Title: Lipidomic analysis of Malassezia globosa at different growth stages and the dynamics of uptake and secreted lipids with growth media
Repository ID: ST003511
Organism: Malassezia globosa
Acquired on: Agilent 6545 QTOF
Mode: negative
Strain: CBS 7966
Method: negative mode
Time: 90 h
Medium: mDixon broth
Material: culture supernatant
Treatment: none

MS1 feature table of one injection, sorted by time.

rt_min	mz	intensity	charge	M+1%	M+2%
21.81	1641.350	1.4e3	1	140	-
21.81	132.013	1.7e3	-	-	-
21.82	1644.350	1.9e3	1	74	47
21.82	1527.355	1.9e3	1	139	-
21.83	297.048	1.5e3	-	-	-
21.83	118.996	1.2e3	-	-	-
21.84	309.175	9.5e2	-	-	-
21.84	187.003	2.2e3	-	-	-
21.86	143.901	1.7e3	-	-	-
21.86	381.233	1.3e3	-	-	-
21.87	104.997	1.7e3	-	-	-
21.87	257.938	1.3e3	-	-	-
21.87	542.319	9.5e2	-	-	-
21.88	982.990	1.2e3	-	-	-
21.90	248.961	1.1e3	-	-	-
21.90	825.629	1.3e3	-	-	-
21.92	490.320	1.1e3	-	-	-
21.92	516.324	1.9e3	-	-	-
21.92	530.321	1.5e3	-	-	-
21.92	559.328	9.9e2	-	-	-
21.94	429.304	1.3e3	-	-	-
21.95	557.370	9.4e2	-	-	-
21.95	163.004	1.1e3	-	-	-
21.96	205.014	1.9e3	-	-	-
21.96	204.018	1.5e3	-	-	-
21.96	490.314	9.3e2	-	-	-
21.97	462.314	1.1e3	-	-	-
21.97	824.633	1.0e3	-	-	-
21.98	161.004	9.5e2	-	-	-
22.00	297.153	1.1e3	-	-	-
22.00	558.331	1.1e3	-	-	-
22.01	559.316	9.2e2	-	-	-
22.03	104.001	9.7e2	-	-	-
22.04	416.325	1.8e3	-	-	-
22.04	769.621	1.1e3	-	-	-
22.04	231.015	9.8e2	-	-	-
22.04	105.017	2.1e3	-	-	-
22.04	415.312	1.7e3	-	-	-
22.04	461.330	1.1e3	-	-	-
22.04	475.317	1.1e3	-	-	-
22.04	161.005	9.1e2	-	-	-
22.05	113.003	1.8e3	-	-	-
22.05	453.291	1.7e3	-	-	-
22.05	500.365	1.5e3	-	-	-
22.05	205.053	1.4e3	-	-	-
22.05	114.005	1.1e3	-	-	-
22.05	202.002	1.0e3	-	-	-
22.05	218.053	2.4e3	-	-	-
22.05	527.450	2.3e3	-	-	-
22.05	186.007	2.3e3	-	-	-
22.05	128.999	1.6e3	-	-	-
22.05	129.021	1.5e3	-	-	-
22.05	429.303	1.3e3	-	-	-
22.05	224.030	1.2e3	-	-	-
22.05	104.021	9.4e2	-	-	-
22.06	115.001	2.1e3	-	-	-
22.06	413.310	2.0e3	-	-	-
22.06	713.622	1.6e3	1	55	-
22.06	201.056	1.4e3	-	-	-
22.06	202.999	1.4e3	-	-	-
22.06	764.604	1.1e3	-	-	-
22.06	304.052	9.4e2	-	-	-
22.06	242.176	9.2e2	-	-	-
22.06	297.048	2.6e3	-	-	-
22.06	261.005	1.6e3	-	-	-
22.06	446.320	1.6e3	-	-	-
22.06	399.313	1.6e3	1	40	-
22.06	418.326	1.5e3	-	-	-
22.06	1527.356	1.5e3	1	125	-
22.06	607.462	1.3e3	1	49	-
22.06	431.300	1.2e3	-	-	-
22.06	1455.335	1.2e3	1	75	-
22.06	414.312	1.1e3	-	-	-
22.07	191.000	2.2e3	-	-	-
22.07	529.464	1.9e3	1	40	-
22.07	305.049	1.2e3	-	-	-
22.07	369.303	1.0e3	-	-	-
22.07	371.067	1.9e3	1	36	-
22.07	298.049	9.2e2	-	-	-
22.07	176.004	9.1e2	-	-	-
22.08	145.049	2.1e3	-	-	-
22.08	232.013	2.0e3	-	-	-
22.08	472.317	1.5e3	-	-	-
22.08	813.601	1.4e3	-	-	-
22.08	275.057	1.4e3	-	-	-
22.08	260.008	1.2e3	-	-	-
22.08	1647.985	9.5e2	-	-	-
22.08	509.318	1.6e3	-	-	-
22.08	255.234	9.4e2	-	-	-
22.09	313.218	1.3e3	-	-	-
22.09	274.060	1.2e3	-	-	-
22.09	217.052	1.0e3	-	-	-
22.09	185.010	9.3e2	-	-	-
22.10	444.321	1.2e3	-	-	-
22.10	399.293	1.1e3	-	-	-
22.10	474.316	2.1e3	-	-	-
22.10	487.364	1.8e3	-	-	-
22.10	412.312	1.0e3	-	-	-
22.11	128.001	1.3e3	-	-	-
22.11	528.451	1.1e3	-	-	-
22.11	247.062	1.1e3	-	-	-
22.11	471.334	9.2e2	-	-	-
22.12	415.316	1.7e3	-	-	-
22.15	487.356	1.1e3	-	-	-
22.17	163.004	1.0e3	-	-	-
22.18	203.000	1.1e3	-	-	-
22.18	161.004	1.0e3	-	-	-
22.19	133.009	1.7e3	-	-	-
22.20	415.321	1.4e3	-	-	-
22.20	1746.413	1.0e3	1	104	-
22.26	118.001	9.1e2	-	-	-
22.27	501.308	1.4e3	-	-	-
22.28	416.328	1.0e3	-	-	-
22.30	446.319	1.4e3	-	-	-
22.30	415.310	1.2e3	-	-	-
22.31	113.003	2.0e3	-	-	-
22.31	532.320	1.0e3	-	-	-
22.33	982.990	9.7e2	-	-	-
22.33	955.972	1.5e3	-	-	-
22.33	416.324	1.3e3	-	-	-
22.33	132.013	1.1e3	-	-	-
22.33	490.315	1.1e3	-	-	-
22.34	309.174	1.1e3	-	-	-
22.35	542.320	1.1e3	-	-	-
22.35	112.007	1.2e3	-	-	-
22.36	458.316	1.0e3	-	-	-
22.37	234.026	1.0e3	-	-	-
22.38	297.048	1.7e3	-	-	-
22.39	1606.372	1.7e3	-	-	-
22.40	1601.368	2.2e3	1	125	-
22.40	175.873	9.6e2	-	-	-
22.40	163.004	1.2e3	-	-	-
22.41	1715.369	1.7e3	1	142	-
22.41	1601.376	1.6e3	-	-	-
22.41	157.012	1.3e3	-	-	-
22.41	206.015	1.0e3	-	-	-
22.41	371.067	9.1e2	-	-	-
22.41	1607.373	9.1e2	-	-	-
22.41	147.009	1.4e3	-	-	-
22.42	559.316	9.4e2	-	-	-
22.42	235.024	9.0e2	-	-	-
22.42	207.011	9.4e2	-	-	-
22.42	500.312	9.2e2	-	-	-
22.43	558.319	9.9e2	-	-	-
22.44	335.014	9.5e2	-	-	-
22.45	531.318	1.9e3	-	-	-
22.46	326.189	1.8e3	-	-	-
22.46	415.318	1.6e3	-	-	-
22.46	104.001	1.1e3	-	-	-
22.46	257.937	9.3e2	-	-	-
22.47	143.901	2.2e3	-	-	-
22.47	133.009	1.6e3	-	-	-
22.47	825.630	1.2e3	1	71	-
22.47	312.173	9.4e2	-	-	-
22.47	161.005	1.0e3	-	-	-
22.48	490.314	1.3e3	-	-	-
22.48	216.016	9.2e2	-	-	-
22.49	132.013	1.3e3	-	-	-
22.50	516.324	1.9e3	-	-	-
22.50	262.038	9.2e2	-	-	-
22.50	202.019	1.3e3	-	-	-
22.51	755.626	2.1e3	-	-	-
22.52	175.003	1.9e3	-	-	-
22.52	157.011	1.3e3	-	-	-
22.54	218.928	1.3e3	-	-	-
22.54	219.029	9.7e2	-	-	-
22.55	142.925	9.8e2	-	-	-
22.57	429.304	1.6e3	-	-	-
22.57	443.320	9.8e2	-	-	-
22.59	146.012	1.4e3	-	-	-
22.60	265.149	1.6e3	-	-	-
22.61	118.996	1.4e3	-	-	-
22.62	1984.466	1.0e3	1	83	-
22.62	174.007	1.7e3	-	-	-
22.62	207.010	1.2e3	-	-	-
22.63	309.176	9.9e2	-	-	-
22.64	189.023	9.7e2	-	-	-
22.66	272.985	1.3e3	-	-	-
22.66	136.892	1.0e3	-	-	-
22.67	240.061	1.7e3	-	-	-
22.67	461.329	1.7e3	-	-	-
22.67	205.053	1.3e3	-	-	-
22.67	315.077	9.2e2	-	-	-
22.67	414.311	1.3e3	-	-	-
22.68	413.310	2.4e3	-	-	-
22.68	149.009	1.4e3	-	-	-
22.68	299.203	1.2e3	-	-	-
22.68	1602.374	2.1e3	-	-	-
22.68	566.383	1.9e3	-	-	-
22.68	314.080	1.2e3	-	-	-
22.68	241.058	1.1e3	-	-	-
22.68	247.061	9.0e2	-	-	-
22.69	145.049	2.4e3	-	-	-
22.69	1604.375	2.3e3	1	74	58
22.69	1820.437	1.4e3	1	115	101
22.69	1529.354	1.3e3	-	-	-
22.69	528.452	1.1e3	-	-	-
22.69	185.011	1.0e3	-	-	-
22.69	1173.760	9.9e2	-	-	-
22.69	265.052	9.7e2	-	-	-
22.69	217.054	9.6e2	-	-	-
22.69	186.007	2.3e3	-	-	-
22.70	232.013	2.5e3	-	-	-
22.70	313.219	1.9e3	-	-	-
22.70	157.014	1.8e3	-	-	-
22.70	275.057	1.7e3	-	-	-
22.70	500.366	1.6e3	-	-	-
22.70	1601.375	1.6e3	-	-	-
22.70	261.004	1.5e3	-	-	-
22.70	543.444	1.1e3	-	-	-
22.70	173.061	1.0e3	-	-	-
22.71	1603.374	2.5e3	-	-	-
22.71	233.009	2.3e3	-	-	-
22.71	134.865	1.9e3	-	-	-
22.71	203.016	1.5e3	-	-	-
22.71	289.058	1.2e3	-	-	-
22.71	319.101	9.1e2	-	-	-
22.71	509.318	2.0e3	1	46	-
22.71	399.312	1.8e3	-	-	-
22.71	418.326	1.8e3	-	-	-
22.71	1530.353	1.5e3	1	53	43
22.71	502.366	1.5e3	-	-	-
22.71	201.056	1.4e3	-	-	-
22.71	260.008	1.3e3	-	-	-
22.71	1823.432	1.1e3	-	-	-
22.72	114.005	1.6e3	-	-	-
22.72	371.067	1.4e3	-	-	-
22.72	202.999	1.3e3	-	-	-
22.72	156.014	1.3e3	-	-	-
22.72	1528.356	1.2e3	-	-	-
22.72	371.263	9.2e2	-	-	-
22.72	415.322	2.0e3	-	-	-
22.72	191.000	1.9e3	-	-	-
22.72	144.053	1.9e3	-	-	-
22.72	607.461	1.6e3	1	42	-
22.72	429.304	1.6e3	1	41	94
22.72	713.623	1.5e3	-	-	-
22.72	224.030	1.2e3	-	-	-
22.72	304.051	1.1e3	-	-	-
22.72	490.320	9.8e2	1	50	-
22.72	1717.379	9.7e2	-	-	-
22.73	527.449	2.2e3	-	-	-
22.73	305.048	1.2e3	-	-	-
22.73	567.382	1.2e3	-	-	-
22.73	414.328	1.1e3	-	-	-
22.73	202.002	9.0e2	-	-	-
22.73	115.002	2.3e3	-	-	-
22.73	472.317	2.1e3	-	-	-
22.73	453.291	2.0e3	-	-	-
22.73	487.364	1.6e3	-	-	-
22.73	419.322	1.1e3	-	-	-
22.73	454.291	1.0e3	-	-	-
22.73	755.533	9.1e2	1	63	-
22.74	444.321	1.3e3	-	-	-
22.74	462.314	9.6e2	-	-	-
22.74	415.308	1.8e3	-	-	-
22.74	399.293	1.7e3	-	-	-
22.74	542.320	1.0e3	-	-	-
22.75	200.059	1.0e3	-	-	-
22.76	461.329	1.5e3	-	-	-
22.76	274.060	1.4e3	-	-	-
22.76	118.900	1.1e3	-	-	-
22.76	416.325	2.0e3	-	-	-
22.76	446.320	1.7e3	-	-	-
22.76	769.620	1.3e3	-	-	-
22.76	136.892	9.4e2	-	-	-
22.77	104.997	1.8e3	-	-	-
22.78	995.879	1.4e3	1	71	-
22.78	443.320	1.1e3	-	-	-
22.78	412.313	1.0e3	-	-	-
22.79	190.019	1.3e3	-	-	-
22.79	202.020	9.9e2	-	-	-
22.79	471.333	9.6e2	-	-	-
22.81	104.021	1.5e3	-	-	-
22.81	513.328	1.1e3	-	-	-
22.81	104.001	9.1e2	-	-	-
22.82	157.012	1.5e3	-	-	-
22.82	146.012	1.1e3	-	-	-
22.83	218.929	1.3e3	-	-	-
22.84	783.564	1.1e3	-	-	-
22.84	161.005	9.3e2	-	-	-
22.84	102.005	1.4e3	-	-	-
22.88	415.318	1.7e3	-	-	-
22.91	112.006	1.4e3	-	-	-
22.92	202.999	1.3e3	-	-	-
22.92	175.874	1.1e3	-	-	-
22.92	186.957	1.0e3	-	-	-
22.93	371.067	1.3e3	-	-	-
22.93	118.997	1.1e3	-	-	-
22.94	157.012	1.1e3	-	-	-
22.94	1675.393	1.7e3	-	-	-
22.95	1789.388	1.5e3	1	167	-
22.96	462.314	1.2e3	1	39	-
22.96	490.316	9.9e2	-	-	-
22.97	147.009	1.8e3	-	-	-
22.98	513.326	1.1e3	-	-	-
22.98	558.315	9.9e2	-	-	-
22.98	335.013	9.6e2	-	-	-
22.99	415.322	1.9e3	-	-	-
23.00	415.308	1.5e3	-	-	-
23.00	559.322	9.9e2	-	-	-
23.00	721.452	9.5e2	-	-	-
23.03	116.928	1.5e3	-	-	-
23.03	982.990	1.2e3	-	-	-
23.05	165.041	2.1e3	-	-	-
23.05	314.080	9.7e2	-	-	-
23.05	149.008	9.1e2	-	-	-
23.05	162.007	9.8e2	-	-	-
23.06	248.961	9.9e2	-	-	-
23.07	415.322	1.5e3	-	-	-
23.07	203.017	1.1e3	-	-	-
23.08	415.309	1.6e3	-	-	-
23.09	163.003	1.0e3	-	-	-
23.09	143.901	2.0e3	-	-	-
23.09	813.600	1.1e3	-	-	-
23.10	191.016	1.4e3	-	-	-
23.11	559.312	9.9e2	-	-	-
23.14	116.920	1.1e3	-	-	-
23.15	755.532	1.2e3	-	-	-
23.18	157.013	1.2e3	-	-	-
23.18	805.985	1.5e3	-	-	-
23.18	517.321	1.4e3	-	-	-
23.18	297.154	9.4e2	-	-	-
23.19	532.319	1.1e3	-	-	-
23.19	501.308	1.2e3	-	-	-
23.20	531.319	2.1e3	-	-	-
23.21	490.317	1.2e3	-	-	-
23.22	557.370	9.4e2	-	-	-
23.22	559.331	9.3e2	-	-	-
23.23	340.205	9.6e2	-	-	-
23.23	769.624	9.5e2	-	-	-
23.24	104.001	1.1e3	-	-	-
23.25	446.321	1.8e3	-	-	-
23.25	460.333	1.1e3	-	-	-
23.25	200.059	1.0e3	-	-	-
23.25	204.017	1.4e3	-	-	-
23.26	453.290	2.5e3	1	38	-
23.26	415.319	2.5e3	-	-	-
23.26	416.325	2.3e3	-	-	-
23.26	509.317	2.3e3	1	36	-
23.26	1677.394	2.2e3	-	-	-
23.26	265.052	1.7e3	-	-	-
23.26	431.300	1.4e3	-	-	-
23.26	260.008	1.4e3	-	-	-
23.26	202.002	1.0e3	-	-	-
23.26	564.346	9.1e2	-	-	-
23.27	313.218	1.8e3	-	-	-
23.27	104.021	1.4e3	-	-	-
23.27	112.007	1.2e3	-	-	-
23.27	1675.393	1.1e3	-	-	-
23.27	304.051	1.8e3	-	-	-
23.28	186.007	2.2e3	-	-	-
23.28	371.067	1.9e3	-	-	-
23.28	1676.393	1.9e3	-	-	-
23.28	201.056	1.6e3	-	-	-
23.28	1679.392	1.5e3	1	79	49
23.28	133.010	1.5e3	-	-	-
23.28	713.623	1.5e3	-	-	-
23.28	146.012	1.4e3	-	-	-
23.28	1176.781	1.3e3	1	52	-
23.28	202.019	1.2e3	-	-	-
23.28	318.104	1.2e3	-	-	-
23.28	274.060	1.2e3	-	-	-
23.28	714.626	1.1e3	-	-	-
23.28	567.381	1.1e3	-	-	-
23.28	313.079	2.3e3	-	-	-
23.28	113.003	2.0e3	-	-	-
23.28	203.000	1.8e3	-	-	-
23.28	607.460	1.3e3	-	-	-
23.28	114.005	1.2e3	-	-	-
23.28	1602.373	1.2e3	1	86	-
23.28	190.004	9.9e2	-	-	-
23.28	298.048	9.3e2	-	-	-
23.29	1678.394	1.9e3	1	67	-
23.29	530.468	1.4e3	-	-	-
23.29	319.100	1.1e3	-	-	-
23.29	528.452	9.1e2	-	-	-
23.29	205.013	2.3e3	-	-	-
23.29	232.013	1.7e3	-	-	-
23.29	305.048	1.3e3	-	-	-
23.29	173.061	9.9e2	-	-	-
23.29	346.178	9.6e2	-	-	-
23.30	444.322	1.9e3	-	-	-
23.30	275.057	1.7e3	-	-	-
23.30	240.061	1.5e3	-	-	-
23.30	289.059	1.3e3	-	-	-
23.30	543.444	1.1e3	-	-	-
23.30	1604.373	1.1e3	1	93	-
23.30	115.002	2.2e3	-	-	-
23.30	502.365	1.2e3	-	-	-
23.30	118.900	9.7e2	-	-	-
23.30	299.202	9.4e2	-	-	-
23.31	500.365	2.1e3	-	-	-
23.31	205.053	1.8e3	-	-	-
23.31	399.294	9.8e2	-	-	-
23.32	487.363	1.8e3	-	-	-
23.32	261.005	1.6e3	-	-	-
23.32	217.053	1.2e3	-	-	-
23.32	383.319	1.1e3	-	-	-
23.32	735.506	9.0e2	-	-	-
